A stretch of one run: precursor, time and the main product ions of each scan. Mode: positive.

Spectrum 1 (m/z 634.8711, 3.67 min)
89.0561:35 133.0851:77 155.1003:27 177.1122:100 188.1036:25 219.1226:21 258.8728:16 274.1920:26 430.2662:18 492.6658:21

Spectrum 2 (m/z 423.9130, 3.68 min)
89.0560:43 102.0687:26 107.0686:23 117.0942:28 133.0849:100 177.1107:55 221.1375:50 241.1262:26 265.1638:25 327.1918:35

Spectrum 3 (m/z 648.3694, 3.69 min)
89.0582:24 133.0848:100 155.0978:19 177.1120:70 221.1380:61 243.1599:16 283.1759:21 305.8470:14 459.2766:14 646.3854:21

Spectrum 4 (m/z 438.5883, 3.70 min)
87.0415:11 89.0577:83 133.0849:100 155.0973:18 177.1135:72 221.1344:18 265.1621:15 283.1721:14 353.2216:11 427.4024:10

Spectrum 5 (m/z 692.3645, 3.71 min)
89.0602:18 133.0850:32 221.1420:16 567.3068:17 681.4221:18 681.9008:25 689.3785:28 689.9073:100 690.4096:90 690.5399:17

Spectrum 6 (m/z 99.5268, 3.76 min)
79.0164:95 88.5205:100 90.5059:81 90.5238:90 97.0035:30 99.5265:100

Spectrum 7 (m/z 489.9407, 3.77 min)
87.0420:16 89.0585:69 133.0846:100 155.0951:19 175.0937:12 177.1121:75 179.1104:10 221.1399:19 283.1729:11 327.2007:13

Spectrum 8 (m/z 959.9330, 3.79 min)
163.0764:83 231.0154:82 453.8813:75 482.8350:72 485.1567:74 491.6985:100 666.8514:67 715.2388:83 772.7029:87 828.3734:87

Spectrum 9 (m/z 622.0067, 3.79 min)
358.9126:31 415.9721:33 476.0067:37 512.2889:34 527.1562:31 540.0059:100 573.3244:40 578.5388:34 605.5615:35 620.2346:34

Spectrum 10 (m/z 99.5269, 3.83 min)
79.0221:32 80.9810:22 88.0212:100 91.0261:19

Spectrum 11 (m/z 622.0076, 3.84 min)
135.0566:79 177.0508:59 221.1373:100 392.0285:57 447.8488:65 477.9896:69 533.7585:65 558.0164:68 565.5832:65 617.3540:59

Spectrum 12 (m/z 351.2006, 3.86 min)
175.1325:51 198.0861:48 224.8999:54 275.2100:51 293.8669:59 323.8787:53 327.1019:54 330.8748:43 331.2245:100 335.2157:76

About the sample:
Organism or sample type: Homo sapiens
Mass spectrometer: maXis
Method: C18 reverse phase, ESI positive, maXis
Clinical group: healthy
Material: facial skin swab
Extract: ethanol-water 1:1
Data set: Shiseido skin samples
